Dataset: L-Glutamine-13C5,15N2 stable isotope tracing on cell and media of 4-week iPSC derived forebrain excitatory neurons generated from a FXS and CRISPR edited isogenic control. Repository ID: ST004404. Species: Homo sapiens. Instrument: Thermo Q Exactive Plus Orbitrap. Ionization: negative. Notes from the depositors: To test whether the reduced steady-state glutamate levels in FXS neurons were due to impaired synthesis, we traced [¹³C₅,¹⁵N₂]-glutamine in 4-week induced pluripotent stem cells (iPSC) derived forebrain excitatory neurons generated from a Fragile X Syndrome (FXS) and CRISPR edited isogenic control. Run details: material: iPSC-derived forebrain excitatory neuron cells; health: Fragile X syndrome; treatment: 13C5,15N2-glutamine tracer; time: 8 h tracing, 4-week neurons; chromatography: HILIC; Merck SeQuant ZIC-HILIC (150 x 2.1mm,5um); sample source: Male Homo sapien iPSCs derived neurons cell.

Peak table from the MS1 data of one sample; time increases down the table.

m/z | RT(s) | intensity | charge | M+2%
205.109 | 9 | 9.2e4 | - | -
121.028 | 11 | 3.4e5 | - | -
285.111 | 11 | 1.1e5 | - | -
106.048 | 15 | 2.9e5 | - | -
220.084 | 15 | 1.7e5 | - | -
85.039 | 15 | 1.4e5 | - | -
109.051 | 15 | 1.3e5 | - | -
174.086 | 15 | 1.2e5 | - | -
145.059 | 15 | 1.1e5 | - | -
208.062 | 15 | 1.1e5 | - | -
126.066 | 15 | 1.0e5 | - | -
171.030 | 15 | 1.0e5 | - | -
167.045 | 15 | 9.7e4 | - | -
203.076 | 15 | 9.2e4 | - | -
134.046 | 19 | 7.3e5 | - | -
121.028 | 19 | 3.7e5 | - | -
117.020 | 19 | 3.4e5 | - | -
160.087 | 19 | 9.4e4 | - | -
138.019 | 19 | 9.3e4 | - | -
120.032 | 21 | 1.2e5 | - | -
181.072 | 21 | 1.1e5 | - | -
213.186 | 21 | 9.9e4 | - | -
125.054 | 21 | 8.8e4 | - | -
143.070 | 22 | 9.2e4 | - | -
106.036 | 24 | 1.3e5 | - | -
134.046 | 27 | 6.8e5 | - | -
169.061 | 27 | 8.8e4 | - | -
106.036 | 28 | 3.6e5 | - | -
227.105 | 28 | 3.3e5 | - | -
186.041 | 28 | 2.0e5 | - | -
222.078 | 28 | 1.9e5 | - | -
244.120 | 28 | 1.8e5 | - | -
137.058 | 28 | 1.4e5 | - | -
181.072 | 28 | 1.4e5 | - | -
147.075 | 28 | 1.3e5 | - | -
174.086 | 28 | 1.3e5 | - | -
190.081 | 28 | 1.3e5 | - | -
221.068 | 28 | 1.3e5 | - | -
167.045 | 28 | 1.2e5 | - | -
229.073 | 28 | 1.2e5 | - | -
108.027 | 28 | 1.0e5 | - | -
93.019 | 28 | 9.7e4 | - | -
236.078 | 28 | 9.4e4 | - | -
91.039 | 32 | 1.0e5 | - | -
212.075 | 34 | 1.0e5 | - | -
125.023 | 34 | 9.3e4 | - | -
185.154 | 34 | 9.3e4 | - | -
102.055 | 35 | 1.0e5 | - | -
132.029 | 37 | 9.2e4 | - | -
121.028 | 38 | 3.6e5 | - | -
140.034 | 38 | 8.8e4 | - | -
172.051 | 44 | 3.5e5 | - | -
146.046 | 44 | 3.3e5 | - | -
106.036 | 44 | 3.3e5 | - | -
197.057 | 44 | 2.1e5 | - | -
171.030 | 44 | 1.8e5 | - | -
215.057 | 44 | 1.7e5 | - | -
175.098 | 44 | 1.6e5 | - | -
132.029 | 44 | 1.6e5 | - | -
208.062 | 44 | 1.5e5 | - | -
123.038 | 44 | 1.5e5 | - | -
160.087 | 44 | 1.5e5 | - | -
188.065 | 44 | 1.4e5 | - | -
174.030 | 44 | 1.4e5 | - | -
112.003 | 44 | 1.4e5 | - | -
120.032 | 44 | 1.4e5 | - | -
93.019 | 44 | 1.3e5 | - | -
96.032 | 44 | 1.3e5 | - | -
201.041 | 44 | 1.3e5 | - | -
125.054 | 44 | 1.3e5 | - | -
154.025 | 44 | 1.2e5 | - | -
163.025 | 44 | 1.2e5 | - | -
195.052 | 44 | 1.2e5 | - | -
173.065 | 44 | 1.2e5 | - | -
205.109 | 44 | 1.1e5 | - | -
178.081 | 44 | 1.1e5 | - | -
202.109 | 44 | 1.1e5 | - | -
91.012 | 44 | 1.0e5 | - | -
101.982 | 44 | 9.7e4 | - | -
129.030 | 44 | 9.2e4 | - | -
122.043 | 44 | 9.0e4 | - | -
136.039 | 44 | 9.0e4 | - | -
77.013 | 44 | 8.9e4 | - | -
170.996 | 45 | 1.4e5 | - | -
121.028 | 47 | 3.2e5 | - | -
134.046 | 48 | 6.8e5 | - | -
117.020 | 50 | 8.5e5 | - | -
124.014 | 50 | 2.4e5 | - | -
226.109 | 50 | 2.3e5 | - | -
141.020 | 50 | 2.1e5 | - | -
206.068 | 50 | 1.9e5 | - | -
129.045 | 50 | 1.7e5 | - | -
216.052 | 50 | 1.7e5 | - | -
186.067 | 50 | 1.6e5 | - | -
192.088 | 50 | 1.6e5 | - | -
198.041 | 50 | 1.5e5 | - | -
185.057 | 50 | 1.5e5 | - | -
144.043 | 50 | 1.4e5 | - | -
204.052 | 50 | 1.4e5 | - | -
137.058 | 50 | 1.3e5 | - | -
